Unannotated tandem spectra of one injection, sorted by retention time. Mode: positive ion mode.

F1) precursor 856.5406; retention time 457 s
- LARGE (>40%): 149.059, 856.541
- MEDIUM (10-40%): 150.065, 233.189
- SMALL (<10%): 105.034, 133.085, 165.089, 184.075, 193.084, 277.219, 633.424, 853.590, 854.531

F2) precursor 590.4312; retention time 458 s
- LARGE (>40%): 590.432
- SMALL (<10%): 373.231, 393.205, 393.353, 394.356, 411.359, 588.481

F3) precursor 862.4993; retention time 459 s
- LARGE (>40%): 862.494
- MEDIUM (10-40%): 184.075, 858.549
- SMALL (<10%): 133.084, 149.060, 859.550

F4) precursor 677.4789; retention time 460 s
- LARGE (>40%): 677.480
- MEDIUM (10-40%): 495.404
- SMALL (<10%): 95.086, 184.070, 231.160, 339.289, 340.293, 341.297, 496.407, 497.418, 513.416, 674.523

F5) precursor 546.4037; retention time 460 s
- LARGE (>40%): 546.405
- SMALL (<10%): 105.072

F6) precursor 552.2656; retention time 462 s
- LARGE (>40%): 461.232, 523.270, 533.251, 552.268
- MEDIUM (10-40%): 155.088, 184.075, 333.197, 460.226, 476.211, 478.232, 479.271, 480.241, 481.290, 522.212, 524.277, 534.255, 549.409, 550.493

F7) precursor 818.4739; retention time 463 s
- LARGE (>40%): 818.474
- MEDIUM (10-40%): 150.064, 184.073, 814.520
- SMALL (<10%): 133.087, 149.056, 271.262, 380.318, 406.327, 813.515, 815.517, 815.612, 816.540

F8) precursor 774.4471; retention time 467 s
- LARGE (>40%): 774.448
- MEDIUM (10-40%): 149.060, 184.075, 772.587
- SMALL (<10%): 106.038, 150.062, 336.328, 380.319, 381.313, 439.397, 757.600, 770.492, 771.501, 771.584, 772.518, 772.747

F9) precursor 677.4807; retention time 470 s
- LARGE (>40%): 677.481
- MEDIUM (10-40%): 184.072, 674.529
- SMALL (<10%): 125.002, 495.405, 660.467, 675.470, 675.532

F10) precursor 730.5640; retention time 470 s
- LARGE (>40%): 116.076, 315.289, 401.286, 713.551, 727.462, 728.476, 730.566

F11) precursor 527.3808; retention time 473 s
- LARGE (>40%): 527.382
- MEDIUM (10-40%): 497.366
- SMALL (<10%): 105.069, 119.087, 148.075, 205.092, 262.130, 273.116, 294.117, 495.347, 498.375, 525.441

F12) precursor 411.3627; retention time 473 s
- LARGE (>40%): 125.133, 145.099, 159.119, 165.167, 195.120, 215.183, 304.293, 395.369
- MEDIUM (10-40%): 147.115, 213.166

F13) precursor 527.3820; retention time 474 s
- LARGE (>40%): 527.383
- MEDIUM (10-40%): 497.370
- SMALL (<10%): 109.049, 148.073, 149.074, 177.110, 178.070, 178.115, 219.113, 262.125, 294.127, 348.278, 495.353, 498.375, 499.369, 525.259

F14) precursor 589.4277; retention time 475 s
- LARGE (>40%): 379.393, 589.427
- MEDIUM (10-40%): 361.378, 397.405, 411.361, 415.415
- SMALL (<10%): 111.119, 123.117, 125.135, 141.054, 157.098, 159.064, 349.392, 362.384, 380.400, 416.417

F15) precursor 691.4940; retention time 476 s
- LARGE (>40%): 691.495

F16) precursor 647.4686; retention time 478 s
- LARGE (>40%): 647.469
- SMALL (<10%): 184.077, 449.432, 467.448

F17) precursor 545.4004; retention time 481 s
- LARGE (>40%): 545.401
- MEDIUM (10-40%): 379.391
- SMALL (<10%): 361.379, 380.397

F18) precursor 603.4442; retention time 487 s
- LARGE (>40%): 603.444
- SMALL (<10%): 177.116, 331.231, 473.198, 501.227, 502.235, 529.225, 547.250

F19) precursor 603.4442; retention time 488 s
- LARGE (>40%): 603.444
- SMALL (<10%): 487.219, 490.233, 498.202, 500.225, 501.223, 502.225, 529.180, 529.224, 531.195, 583.516

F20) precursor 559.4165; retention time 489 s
- LARGE (>40%): 559.416
- MEDIUM (10-40%): 557.393

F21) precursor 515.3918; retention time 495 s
- LARGE (>40%): 515.391
- SMALL (<10%): 309.281, 310.281

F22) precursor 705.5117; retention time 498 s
- LARGE (>40%): 705.511
- SMALL (<10%): 231.162

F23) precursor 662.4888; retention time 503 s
- LARGE (>40%): 662.492
- SMALL (<10%): 105.070

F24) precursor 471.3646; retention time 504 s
- LARGE (>40%): 471.365
- SMALL (<10%): 105.073, 172.093, 240.080

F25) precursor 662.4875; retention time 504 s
- LARGE (>40%): 662.489
- SMALL (<10%): 482.405, 503.431

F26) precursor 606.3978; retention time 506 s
- LARGE (>40%): 531.238, 591.258, 603.442, 604.444
- MEDIUM (10-40%): 133.089, 500.218, 503.237, 516.231, 532.243, 541.224, 549.254, 550.257, 559.228, 560.243, 577.242, 578.255, 581.273, 606.402

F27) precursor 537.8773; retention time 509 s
- LARGE (>40%): 124.080, 133.087, 144.074, 166.087, 177.112, 221.134, 225.262, 254.140, 276.159, 341.777, 342.188, 344.258, 417.238, 527.386, 529.365, 529.875, 530.367, 537.880
- MEDIUM (10-40%): 199.125, 210.117, 254.104, 283.175, 333.187, 414.762, 417.741, 525.280, 526.890

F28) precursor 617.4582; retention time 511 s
- LARGE (>40%): 617.459
- SMALL (<10%): 124.081, 133.085, 177.112, 184.076, 188.104, 199.125, 221.132, 261.128, 265.175, 349.191, 445.282, 475.999, 483.273, 558.015, 615.471

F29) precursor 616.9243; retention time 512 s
- LARGE (>40%): 133.088, 177.113, 210.118, 221.138, 232.125, 254.142, 265.166, 276.153, 383.344, 463.252, 472.224, 483.787, 597.418, 606.436, 606.954, 608.401, 608.916, 616.919
- MEDIUM (10-40%): 166.093, 188.107, 339.327, 437.232, 480.795, 483.272, 569.297, 613.507, 614.948

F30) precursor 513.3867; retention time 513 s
- LARGE (>40%): 133.086, 177.113, 188.104, 210.113, 221.143, 276.157, 393.250, 395.223, 395.725, 493.411, 494.417, 507.350, 507.854, 510.436, 513.387
- MEDIUM (10-40%): 166.091, 178.110, 223.150, 232.125, 254.148, 265.166, 283.174, 298.176, 309.275, 322.249, 333.193, 366.269, 375.193, 392.746, 421.237, 481.253, 496.361, 496.868, 504.871, 505.873, 511.427

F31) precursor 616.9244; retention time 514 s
- LARGE (>40%): 177.113, 221.141, 349.185, 483.286, 608.408, 616.926
- MEDIUM (10-40%): 95.083, 131.077, 133.086, 161.115, 188.104, 210.112, 232.129, 254.147, 265.165, 305.158, 320.686, 335.756, 339.327, 379.267, 393.212, 437.232, 469.442, 605.927, 606.443, 608.913, 609.412, 614.448, 614.510, 614.941, 615.240

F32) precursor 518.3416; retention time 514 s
- LARGE (>40%): 515.390, 516.393, 518.342
- MEDIUM (10-40%): 133.086, 188.101, 395.225, 481.265, 507.350, 507.852, 515.867
- SMALL (<10%): 144.074, 145.084, 166.089, 177.111, 232.130, 254.143, 271.269, 283.260, 299.699, 395.730, 421.239, 479.257, 515.327

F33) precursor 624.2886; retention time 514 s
- LARGE (>40%): 622.029, 624.292
- MEDIUM (10-40%): 393.970, 476.223, 477.982, 485.229, 487.202, 513.231, 515.249, 516.248, 521.254, 531.241, 532.243, 540.007, 549.251, 550.255, 559.234, 591.262
- SMALL (<10%): 177.111, 290.923, 336.955, 395.963, 415.969, 459.225, 475.989, 492.231, 500.209, 503.226, 504.242, 546.257, 551.257, 560.229, 561.235, 592.263, 620.920, 621.291

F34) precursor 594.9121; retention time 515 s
- LARGE (>40%): 593.274, 594.913
- MEDIUM (10-40%): 133.085, 144.077, 177.111, 221.137, 315.289, 533.256, 584.425, 586.401, 586.897, 587.404, 592.430, 592.939
- SMALL (<10%): 123.118, 134.089, 165.073, 183.217, 210.118, 276.151, 311.262, 349.183, 357.265, 387.242, 391.192, 393.210, 461.267, 461.378, 583.923, 584.909, 585.432

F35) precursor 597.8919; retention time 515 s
- LARGE (>40%): 594.913, 595.413, 597.890
- MEDIUM (10-40%): 133.085, 177.114, 276.151, 335.250, 349.183, 461.260, 586.399, 594.269, 595.278, 595.909
- SMALL (<10%): 144.076, 166.089, 172.089, 188.103, 210.118, 261.129, 268.112, 393.193, 419.228, 523.276, 586.892, 587.389

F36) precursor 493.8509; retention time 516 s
- LARGE (>40%): 373.212, 485.340
- MEDIUM (10-40%): 133.087, 166.089, 188.102, 210.114, 221.137, 232.130, 254.144, 269.281, 276.154, 283.171, 283.264, 344.244, 373.714, 419.232, 429.291, 437.230, 441.299, 481.261, 483.362, 485.838

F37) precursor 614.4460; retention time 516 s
- LARGE (>40%): 612.499
- MEDIUM (10-40%): 133.086, 144.079, 177.112, 183.208, 199.125, 205.142, 232.131, 377.296, 403.350, 421.348, 594.287, 595.471, 596.485, 611.274, 614.445

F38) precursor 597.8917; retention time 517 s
- LARGE (>40%): 595.413, 597.894
- MEDIUM (10-40%): 133.084, 166.091, 276.158, 586.397, 586.897, 594.915, 595.923
- SMALL (<10%): 134.088, 188.099, 261.131, 315.297, 320.174, 594.103, 594.970

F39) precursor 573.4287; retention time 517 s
- LARGE (>40%): 573.433
- MEDIUM (10-40%): 210.121, 221.136, 254.144, 439.754, 564.384
- SMALL (<10%): 102.066, 133.088, 134.087, 155.096, 175.099, 177.114, 188.104, 199.120, 243.147, 276.159, 287.149, 291.220, 298.166, 349.182, 363.261, 383.346, 395.225, 422.243, 439.252, 467.375, 511.360, 525.279, 564.889, 565.391

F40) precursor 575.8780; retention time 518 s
- LARGE (>40%): 564.885, 573.430, 575.878
- MEDIUM (10-40%): 133.084, 144.080, 177.112, 232.133, 440.252, 564.388, 565.391, 572.899, 573.899
- SMALL (<10%): 166.092, 188.099, 254.144, 261.134, 276.159, 320.684, 335.243, 349.179, 437.239, 439.246, 439.747, 549.381, 565.890, 569.308, 570.314, 573.101, 574.225

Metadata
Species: Cyanobacteria
Acquired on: maXis
Project: Cyanobacteria Plate 32 33 34
Keywords: cyanobacterial extracts
Repository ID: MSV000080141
